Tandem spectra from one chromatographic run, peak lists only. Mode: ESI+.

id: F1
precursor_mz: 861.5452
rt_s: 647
mz_array: [163.114, 415.177, 416.178, 471.240, 472.242, 527.301, 528.304, 563.230, 583.367, 619.292, 637.302, 638.305, 675.355, 693.363, 694.365, 731.413, 749.429, 750.428, 800.529, 858.538, 859.550, 861.551]
intensity_array: [35.8, 100.0, 32.6, 80.0, 29.9, 77.7, 29.8, 15.2, 16.0, 13.5, 24.5, 18.2, 17.2, 63.6, 30.3, 22.4, 47.2, 36.9, 18.0, 20.9, 17.6, 53.8]

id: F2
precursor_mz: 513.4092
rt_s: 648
mz_array: [133.085, 213.079, 219.174, 220.173, 287.151, 394.774, 496.103, 511.245, 511.396, 513.413]
intensity_array: [0.8, 0.6, 0.9, 0.9, 1.2, 0.9, 0.9, 0.8, 2.0, 100.0]

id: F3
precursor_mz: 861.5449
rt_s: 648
mz_array: [149.059, 163.112, 205.122, 219.175, 415.176, 416.178, 471.239, 472.240, 527.299, 528.303, 563.224, 581.236, 619.287, 637.298, 675.351, 693.362, 694.363, 731.416, 749.427, 750.426, 800.531, 861.548]
intensity_array: [18.3, 23.2, 9.5, 10.3, 92.1, 22.0, 89.1, 30.1, 100.0, 29.3, 17.2, 11.2, 14.1, 22.0, 12.5, 47.8, 15.8, 15.0, 34.3, 18.3, 11.1, 19.3]

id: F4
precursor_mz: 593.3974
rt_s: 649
mz_array: [153.062, 167.074, 177.054, 185.078, 195.066, 196.069, 213.078, 214.074, 294.133, 310.317, 367.131, 421.256, 480.246, 481.273, 482.273, 533.379, 534.379, 589.431, 590.447, 591.384, 591.436, 593.401]
intensity_array: [3.0, 4.9, 3.2, 3.6, 13.1, 3.9, 20.8, 4.0, 3.5, 3.0, 6.5, 5.2, 2.9, 3.1, 3.4, 8.5, 4.8, 3.1, 18.1, 36.9, 9.4, 100.0]

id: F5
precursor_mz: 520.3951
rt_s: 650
mz_array: [147.113, 148.112, 149.101, 163.115, 173.094, 175.116, 190.124, 191.109, 209.115, 232.133, 233.137, 237.110, 250.143, 251.148, 278.139, 279.143, 296.149, 297.153, 408.274, 409.284, 518.364, 520.398]
intensity_array: [3.9, 2.7, 8.3, 4.6, 5.9, 2.5, 8.5, 9.0, 5.0, 6.4, 3.6, 2.5, 26.8, 6.2, 12.0, 6.4, 3.5, 4.2, 7.5, 3.8, 2.9, 100.0]

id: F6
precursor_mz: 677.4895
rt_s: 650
mz_array: [186.098, 237.076, 250.141, 252.134, 272.245, 293.165, 294.133, 296.158, 301.135, 335.217, 391.277, 401.239, 407.233, 420.401, 421.262, 477.312, 591.374, 628.580, 674.458, 674.558, 675.462, 677.494]
intensity_array: [1.8, 2.2, 3.0, 1.7, 1.8, 4.8, 2.1, 1.8, 1.7, 2.9, 2.0, 1.8, 1.8, 1.9, 2.2, 2.3, 1.7, 2.3, 21.3, 1.8, 8.8, 100.0]

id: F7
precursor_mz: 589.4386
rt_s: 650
mz_array: [165.054, 167.070, 177.053, 177.090, 193.049, 195.065, 211.060, 213.076, 267.124, 294.133, 367.137, 391.202, 399.269, 419.244, 421.255, 463.302, 469.350, 476.291, 479.258, 480.256, 533.376, 589.442]
intensity_array: [4.6, 3.1, 2.8, 2.9, 5.6, 3.7, 6.5, 13.1, 3.4, 3.1, 3.9, 2.9, 3.1, 2.8, 3.9, 3.1, 3.0, 3.1, 9.0, 3.0, 3.4, 100.0]

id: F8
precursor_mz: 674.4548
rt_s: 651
mz_array: [165.092, 166.100, 182.083, 233.078, 250.141, 266.142, 284.149, 293.169, 294.133, 295.133, 335.224, 391.281, 421.249, 425.364, 477.316, 529.373, 611.466, 655.506, 671.452, 672.455, 672.538, 674.458]
intensity_array: [7.2, 6.1, 7.0, 6.9, 15.1, 6.5, 6.5, 16.7, 29.3, 6.8, 12.5, 12.9, 11.4, 8.3, 8.8, 15.1, 6.8, 12.0, 14.2, 7.3, 21.9, 100.0]

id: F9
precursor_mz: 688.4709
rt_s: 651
mz_array: [187.075, 189.092, 205.087, 223.098, 233.081, 251.093, 252.096, 269.103, 270.106, 290.137, 325.166, 407.167, 459.270, 519.293, 571.396, 576.351, 579.315, 628.455, 631.420, 632.423, 686.461, 688.477]
intensity_array: [17.4, 8.2, 44.3, 15.8, 40.1, 100.0, 12.7, 47.0, 5.7, 6.6, 19.7, 6.8, 9.2, 26.8, 7.8, 10.3, 11.3, 9.1, 25.4, 9.1, 24.5, 63.2]

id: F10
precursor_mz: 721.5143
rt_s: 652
mz_array: [157.098, 184.074, 243.119, 244.145, 326.289, 328.282, 333.169, 335.218, 439.202, 477.202, 494.353, 495.217, 496.255, 547.322, 607.343, 608.354, 664.470, 717.572, 719.384, 719.469, 719.990, 721.522]
intensity_array: [2.8, 26.0, 3.9, 2.7, 3.1, 2.7, 2.7, 2.9, 2.7, 3.7, 2.7, 3.9, 2.6, 2.5, 6.5, 7.1, 3.4, 4.7, 3.1, 55.9, 2.9, 100.0]

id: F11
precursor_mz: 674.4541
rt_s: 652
mz_array: [133.086, 165.090, 171.064, 184.074, 199.094, 208.136, 248.124, 250.143, 251.094, 293.172, 294.133, 312.133, 335.220, 421.258, 423.258, 477.317, 529.385, 611.468, 671.485, 672.452, 672.536, 674.458]
intensity_array: [8.2, 10.0, 7.2, 8.0, 7.6, 7.2, 12.0, 7.1, 10.0, 18.5, 10.7, 8.4, 14.4, 7.2, 8.5, 18.4, 10.8, 12.9, 11.4, 10.0, 32.6, 100.0]

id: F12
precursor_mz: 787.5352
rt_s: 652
mz_array: [121.068, 174.018, 175.137, 184.074, 257.829, 267.180, 305.154, 306.132, 311.114, 323.166, 325.223, 351.106, 373.923, 381.331, 438.303, 518.843, 594.406, 675.426, 676.409, 727.516, 728.523, 787.542]
intensity_array: [6.4, 6.8, 9.5, 51.1, 6.6, 6.9, 8.1, 7.6, 9.0, 8.1, 8.3, 8.6, 6.3, 7.0, 7.8, 7.0, 7.7, 10.7, 10.5, 17.3, 12.2, 100.0]

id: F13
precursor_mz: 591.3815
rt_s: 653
mz_array: [165.058, 193.052, 211.060, 213.076, 307.116, 419.244, 420.244, 463.299, 479.258, 531.366, 589.295, 589.444, 591.385]
intensity_array: [3.6, 4.8, 10.9, 5.1, 5.6, 6.4, 3.6, 3.2, 8.2, 3.2, 3.5, 100.0, 82.8]

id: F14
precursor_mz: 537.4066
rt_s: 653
mz_array: [251.229, 255.156, 271.155, 282.287, 283.283, 299.309, 309.816, 318.793, 363.854, 397.291, 398.291, 453.795, 471.790, 489.811, 520.960, 535.312, 535.402, 535.479, 537.412]
intensity_array: [8.1, 11.5, 7.6, 13.5, 10.0, 4.3, 4.4, 8.5, 7.3, 15.9, 7.4, 9.8, 4.3, 10.9, 7.7, 4.3, 11.1, 4.4, 100.0]

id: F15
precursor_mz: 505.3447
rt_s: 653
mz_array: [147.121, 206.050, 267.114, 273.806, 281.104, 393.225, 468.199, 502.393, 503.320, 503.388, 503.526, 503.832, 505.351]
intensity_array: [7.8, 8.3, 7.1, 8.5, 11.9, 22.1, 6.4, 15.8, 13.0, 8.1, 6.4, 6.3, 100.0]

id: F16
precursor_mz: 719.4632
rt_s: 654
mz_array: [146.056, 184.071, 221.135, 264.261, 267.086, 348.220, 495.253, 533.271, 549.341, 589.333, 606.397, 607.344, 608.344, 609.346, 646.392, 665.469, 699.532, 699.570, 715.510, 716.563, 717.568, 719.468]
intensity_array: [5.0, 22.5, 5.5, 6.2, 11.0, 5.4, 9.6, 9.1, 8.1, 7.4, 6.7, 18.1, 6.7, 4.9, 5.9, 5.0, 6.7, 6.1, 5.0, 12.6, 9.9, 100.0]

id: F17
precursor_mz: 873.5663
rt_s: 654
mz_array: [184.075, 326.174, 328.189, 344.187, 354.173, 372.181, 390.193, 428.184, 596.386, 605.408, 713.628, 752.505, 753.505, 753.544, 756.457, 760.415, 812.523, 813.545, 814.555, 871.581, 871.703, 873.571]
intensity_array: [27.4, 8.2, 7.9, 10.1, 7.3, 9.0, 25.7, 6.8, 6.6, 11.1, 7.2, 10.0, 10.9, 8.5, 10.9, 8.2, 13.6, 21.5, 8.1, 11.1, 9.6, 100.0]

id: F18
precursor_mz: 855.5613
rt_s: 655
mz_array: [184.072, 332.179, 340.137, 360.187, 369.213, 370.208, 387.232, 415.222, 421.259, 433.226, 477.328, 507.310, 516.328, 573.407, 680.454, 691.441, 692.445, 791.559, 799.519, 852.592, 853.549, 855.565]
intensity_array: [14.6, 11.1, 9.0, 12.4, 11.1, 10.2, 16.3, 25.2, 15.0, 9.0, 10.4, 8.4, 13.0, 8.7, 9.2, 18.3, 11.9, 9.8, 11.1, 8.5, 8.1, 100.0]

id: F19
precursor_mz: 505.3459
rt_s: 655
mz_array: [138.120, 223.138, 243.120, 355.247, 393.211, 485.801, 502.393, 503.368, 503.416, 505.347]
intensity_array: [6.4, 5.4, 8.4, 6.2, 6.1, 4.2, 18.8, 4.7, 5.3, 100.0]

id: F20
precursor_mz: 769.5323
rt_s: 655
mz_array: [133.083, 184.074, 242.156, 252.128, 288.160, 314.134, 332.142, 334.163, 352.176, 421.255, 430.298, 486.357, 488.213, 490.234, 542.339, 602.374, 605.405, 712.476, 714.489, 765.543, 766.531, 769.531]
intensity_array: [14.3, 45.6, 13.5, 15.3, 15.9, 25.5, 24.6, 34.6, 16.3, 29.7, 13.0, 14.0, 13.4, 13.2, 13.2, 27.5, 34.1, 24.6, 28.2, 24.5, 18.1, 100.0]

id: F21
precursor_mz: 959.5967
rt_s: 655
mz_array: [183.069, 225.073, 232.128, 325.171, 375.186, 380.177, 398.192, 416.197, 491.286, 493.318, 533.307, 602.439, 605.401, 606.403, 688.464, 691.436, 838.557, 878.608, 899.592, 900.590, 955.640, 959.590]
intensity_array: [8.8, 8.9, 8.9, 11.4, 10.4, 10.5, 18.0, 25.8, 8.3, 8.3, 16.3, 9.3, 100.0, 27.1, 9.8, 9.5, 9.5, 9.9, 20.9, 15.3, 9.6, 80.5]

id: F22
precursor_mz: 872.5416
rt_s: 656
mz_array: [184.072, 326.174, 344.187, 345.192, 354.167, 372.178, 373.185, 390.191, 391.196, 446.250, 461.294, 486.276, 605.401, 619.416, 692.488, 752.503, 760.423, 812.530, 813.557, 814.556, 869.595, 872.546]
intensity_array: [8.1, 13.4, 7.2, 3.8, 13.7, 13.1, 5.5, 14.2, 8.4, 5.7, 5.2, 4.2, 6.5, 4.1, 3.8, 3.8, 3.8, 15.9, 13.2, 5.9, 4.5, 100.0]

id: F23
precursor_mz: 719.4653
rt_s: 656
mz_array: [166.123, 173.098, 184.075, 210.083, 297.241, 340.311, 392.299, 406.327, 533.286, 549.349, 576.540, 589.334, 605.399, 607.342, 608.341, 663.451, 664.458, 716.498, 716.557, 717.473, 717.572, 719.467]
intensity_array: [6.3, 6.0, 18.9, 7.1, 6.0, 8.2, 8.1, 7.5, 10.1, 9.2, 9.2, 6.5, 15.4, 12.2, 10.0, 10.2, 7.7, 12.0, 9.7, 11.1, 9.2, 100.0]

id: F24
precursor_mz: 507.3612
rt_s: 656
mz_array: [167.070, 281.094, 322.819, 393.256, 395.241, 428.317, 485.817, 486.806, 504.532, 505.345, 507.365]
intensity_array: [6.8, 4.3, 4.7, 5.1, 6.4, 5.0, 3.3, 3.3, 6.2, 10.3, 100.0]

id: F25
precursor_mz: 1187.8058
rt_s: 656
mz_array: [605.402, 606.406, 607.409]
intensity_array: [100.0, 39.1, 11.8]

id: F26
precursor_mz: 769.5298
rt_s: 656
mz_array: [184.073, 225.082, 298.142, 314.146, 316.151, 332.154, 334.161, 335.169, 352.174, 389.230, 421.250, 430.291, 477.331, 487.362, 605.394, 654.479, 709.498, 710.509, 714.487, 765.540, 766.559, 769.533]
intensity_array: [61.5, 19.1, 15.7, 21.3, 18.5, 22.3, 16.4, 15.3, 21.9, 16.2, 37.5, 49.0, 25.1, 19.8, 30.6, 16.8, 27.4, 17.5, 25.9, 19.1, 16.8, 100.0]

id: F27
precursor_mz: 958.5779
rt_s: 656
mz_array: [225.073, 306.184, 342.198, 342.227, 352.195, 362.169, 380.186, 393.209, 398.198, 399.206, 477.269, 490.267, 605.401, 606.398, 705.479, 840.574, 878.624, 898.566, 899.592, 900.596, 954.624, 958.580]
intensity_array: [7.1, 7.1, 8.1, 7.2, 11.0, 7.9, 7.4, 7.7, 18.0, 8.4, 7.9, 8.3, 31.8, 12.6, 7.2, 8.1, 16.1, 9.5, 16.9, 18.7, 8.8, 100.0]

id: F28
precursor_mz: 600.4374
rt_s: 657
mz_array: [133.065, 151.074, 161.060, 179.070, 189.056, 197.081, 207.065, 225.076, 226.080, 281.140, 299.147, 300.149, 321.133, 378.185, 411.274, 412.276, 433.255, 488.297, 490.311, 493.275, 523.398, 545.381]
intensity_array: [10.6, 8.9, 23.6, 39.5, 19.1, 9.5, 46.4, 100.0, 7.6, 15.1, 22.9, 6.8, 4.9, 6.0, 42.6, 10.9, 19.3, 8.6, 14.2, 12.6, 12.0, 18.4]

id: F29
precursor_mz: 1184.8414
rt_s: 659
mz_array: [600.425, 602.436, 603.437, 605.401, 606.403, 607.406]
intensity_array: [4.2, 11.3, 4.0, 100.0, 31.7, 6.7]

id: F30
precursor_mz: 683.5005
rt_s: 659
mz_array: [216.140, 233.081, 244.133, 251.091, 280.161, 290.137, 308.148, 364.209, 382.220, 407.235, 437.283, 459.250, 494.346, 514.317, 516.330, 519.364, 576.350, 607.460, 626.442, 627.435, 628.450, 683.493]
intensity_array: [24.8, 27.2, 24.8, 43.5, 22.3, 18.8, 31.1, 35.8, 18.4, 20.1, 28.9, 20.3, 34.5, 19.9, 20.1, 89.1, 31.9, 21.4, 42.4, 25.9, 34.9, 100.0]

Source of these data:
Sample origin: Tunicata
Acquired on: Bruker Maxis qTOF
Preparation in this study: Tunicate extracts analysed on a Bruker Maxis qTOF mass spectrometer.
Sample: material: tunicate extract; setting: South Africa marine collection; method: Bruker Maxis qTOF
Dataset: South African Tunicate Collection
Repository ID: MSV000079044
